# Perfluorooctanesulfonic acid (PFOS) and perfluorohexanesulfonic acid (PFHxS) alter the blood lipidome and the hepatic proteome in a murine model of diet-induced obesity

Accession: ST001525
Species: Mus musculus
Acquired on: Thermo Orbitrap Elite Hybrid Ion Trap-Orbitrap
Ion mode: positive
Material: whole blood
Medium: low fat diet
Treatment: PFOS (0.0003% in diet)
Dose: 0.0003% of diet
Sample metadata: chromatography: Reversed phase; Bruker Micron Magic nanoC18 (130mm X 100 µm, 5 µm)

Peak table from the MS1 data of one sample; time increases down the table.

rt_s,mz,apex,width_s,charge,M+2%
334,799.183,1.3e3,21,1,-
334,967.248,1.1e3,29,-,-
334,1335.345,1.0e3,14,1,-
334,376.259,9.8e2,18,-,-
334,1225.300,8.3e2,20,-,-
334,548.117,8.1e2,12,-,-
334,1003.244,7.3e2,15,1,83
334,483.076,7.2e2,46,-,-
336,524.768,4.7e3,8,-,-
336,546.750,3.8e3,12,-,-
336,644.718,3.1e3,92,-,-
336,666.700,2.7e3,75,-,-
336,540.734,2.7e3,8,-,-
336,404.819,2.4e3,21,-,-
336,426.801,2.4e3,8,-,-
336,584.697,2.4e3,104,-,-
336,562.715,2.2e3,59,-,-
336,704.647,2.1e3,74,-,-
336,577.680,1.5e3,28,-,-
336,786.649,1.3e3,45,-,-
336,420.784,1.3e3,46,-,-
336,682.665,1.3e3,39,-,-
336,824.596,1.2e3,59,-,-
336,548.726,1.0e3,20,-,-
336,442.766,9.1e2,29,-,-
336,802.614,8.9e2,44,-,-
336,780.632,7.3e2,50,-,-
336,555.698,6.9e2,40,-,-
339,529.072,7.5e2,20,-,-
339,442.826,6.9e2,24,-,-
341,430.888,1.1e4,10,-,-
341,432.885,8.7e3,15,-,-
341,428.891,5.2e3,15,-,-
341,434.882,3.9e3,15,-,-
341,452.870,2.0e3,21,-,-
341,454.867,1.8e3,35,-,-
341,450.873,1.1e3,26,-,-
341,436.879,9.6e2,20,-,-
341,456.864,7.6e2,28,-,-
342,393.297,4.2e3,90,1,-
342,447.123,3.1e3,171,-,-
342,414.270,2.3e3,49,-,-
342,441.298,1.3e3,75,-,-
345,624.236,9.8e2,123,-,-
345,374.102,8.4e2,23,-,-
350,392.288,1.1e3,11,-,-
352,846.578,1.0e3,76,-,-
352,587.706,9.6e2,37,-,-
352,658.672,8.7e2,29,-,-
356,726.628,2.3e3,87,-,-
358,732.646,1.2e3,47,-,-
358,445.775,8.1e2,42,-,-
358,516.741,7.9e2,36,-,-
358,565.724,7.0e2,27,-,-
360,625.699,7.5e2,27,-,-
361,688.681,1.9e3,30,-,-
361,830.613,8.3e2,62,-,-
361,420.784,7.5e2,10,-,-
362,590.714,2.4e3,112,-,-
362,568.732,2.2e3,110,-,-
362,868.560,1.2e3,52,-,-
370,852.595,9.5e2,69,-,-
370,1262.327,8.1e2,40,-,-
370,1224.344,7.8e2,28,-,-
370,1078.263,7.6e2,15,-,-
371,874.577,1.5e3,30,-,-
371,710.664,1.3e3,85,-,-
371,926.269,7.9e2,13,-,-
373,630.194,7.3e2,37,-,-
375,817.623,6.8e2,26,-,-
377,726.689,7.8e2,39,-,-
383,808.630,1.0e3,32,-,-
389,356.073,3.0e3,31,-,-
394,675.692,1.1e3,57,-,-
395,434.882,3.2e3,7,-,-
395,452.870,2.0e3,7,-,-
395,450.873,1.1e3,12,-,-
395,1115.287,7.6e2,18,-,-
397,431.892,9.1e2,17,-,-
397,776.233,7.0e2,32,-,-
404,448.783,1.6e3,117,3,-
406,447.123,2.8e3,54,-,-
406,714.716,9.1e2,52,-,-
409,805.710,1.0e3,41,-,-
410,702.863,7.2e2,12,-,-
412,669.675,1.2e3,84,-,-
415,430.888,1.1e4,6,-,-
415,432.885,7.9e3,6,1,-
415,428.891,4.7e3,6,-,-
415,452.870,2.4e3,6,-,-
415,454.867,1.9e3,9,-,-
415,584.758,1.1e3,120,-,-
415,436.879,1.0e3,12,-,-
415,799.694,7.5e2,25,-,-
416,720.672,7.5e2,66,-,-
424,708.759,9.8e2,17,-,-
424,527.744,7.0e2,86,-,-
425,566.828,1.7e3,6,-,-
425,578.741,1.4e3,54,-,-
425,572.785,1.3e3,15,-,-
425,720.733,1.2e3,38,-,-
425,578.802,1.1e3,59,-,-
425,476.842,9.1e2,10,-,-
425,832.821,8.4e2,16,-,-
425,766.779,7.3e2,18,-,-
426,1148.326,1.2e3,9,-,-
428,447.123,2.2e3,12,-,-
431,533.761,9.3e2,39,-,-
431,856.708,8.3e2,37,-,-
432,663.718,6.8e2,86,-,-
434,669.735,1.3e3,63,-,-
434,431.892,8.4e2,24,-,-
437,759.223,6.9e2,86,-,-
443,430.888,9.1e3,11,-,-
443,432.885,7.6e3,11,1,35
443,428.891,4.8e3,11,-,-
443,452.870,2.2e3,11,-,-
443,454.867,2.0e3,16,-,-
443,450.873,1.3e3,16,-,-
443,436.879,9.1e2,19,-,-
445,391.284,1.3e3,20,-,-
447,618.738,7.0e2,94,-,-
455,1072.307,2.1e3,16,-,-
455,1222.345,1.1e3,56,-,-
455,1186.309,1.1e3,15,-,-
455,1220.345,1.0e3,24,-,-
462,844.734,7.2e2,61,-,-
464,878.775,8.9e2,13,-,-
464,1114.288,8.6e2,21,-,-
464,964.252,8.5e2,52,-,-
464,1014.750,7.0e2,41,-,-
468,935.729,8.5e2,110,-,-
471,1123.706,7.8e2,16,-,-
471,1116.744,7.6e2,32,-,-
474,696.846,2.5e3,9,-,-
474,566.888,2.2e3,6,-,-
474,560.872,1.5e3,6,-,-
474,766.778,9.7e2,7,-,-
474,917.799,8.0e2,21,-,-
477,356.073,2.5e3,34,-,-
478,889.233,8.8e2,39,-,-
478,450.873,7.8e2,22,-,-
478,425.287,7.0e2,41,-,-
483,1223.346,8.2e2,23,-,-
486,358.070,7.2e2,13,-,-
491,452.870,1.9e3,10,-,-
493,430.888,7.0e3,13,-,-
493,432.885,5.8e3,13,-,-
493,428.891,3.3e3,13,-,-
493,434.882,2.5e3,13,-,-
493,454.867,1.6e3,13,-,-
493,1220.345,7.0e2,32,-,-
499,799.754,1.1e3,58,-,-
502,572.845,3.0e3,7,1,-
502,708.819,2.4e3,92,-,-
502,566.889,2.2e3,6,-,-
502,702.803,1.9e3,38,-,-
502,521.848,1.8e3,14,-,-
502,896.796,1.0e3,19,-,-
502,974.753,1.0e3,79,-,-
502,1110.728,9.5e2,14,-,-
502,630.803,8.2e2,12,-,-
502,527.804,8.0e2,12,-,-
502,715.781,7.6e2,75,-,-
502,442.826,7.5e2,20,-,-
502,430.853,7.3e2,10,-,-
502,981.775,7.1e2,42,-,-
502,515.830,7.0e2,13,-,-
505,452.870,2.2e3,7,-,-
510,663.779,1.3e3,64,-,-
511,850.752,1.1e3,35,-,-
511,1147.327,8.0e2,29,-,-
514,1059.731,8.7e2,15,-,-
516,452.870,1.5e3,9,-,-
517,793.737,8.4e2,74,-,-
517,450.873,7.5e2,7,-,-
520,975.757,6.9e2,63,-,-
521,657.822,1.7e3,95,-,-
521,1072.307,1.3e3,36,-,-
521,1112.290,7.9e2,42,-,-
523,1110.728,7.0e2,33,-,-
524,356.073,2.2e3,18,-,-
524,766.778,8.8e2,37,-,-
524,987.731,7.9e2,37,-,-
524,606.825,7.2e2,16,-,-
527,793.797,1.9e3,91,-,-
527,844.794,1.6e3,112,-,-
527,651.805,1.5e3,58,-,-
527,760.822,1.4e3,38,-,-
527,838.778,1.3e3,68,-,-
527,573.850,8.8e2,32,-,-
527,657.762,8.2e2,71,-,-
528,452.881,2.2e3,87,-,-
528,923.756,1.1e3,63,-,-
528,1195.706,8.2e2,40,-,-
528,515.831,7.3e2,10,-,-
530,1065.747,1.0e3,39,-,-
532,1110.788,1.0e3,100,2,-
532,878.775,8.7e2,35,-,-
533,736.783,7.7e2,30,-,-
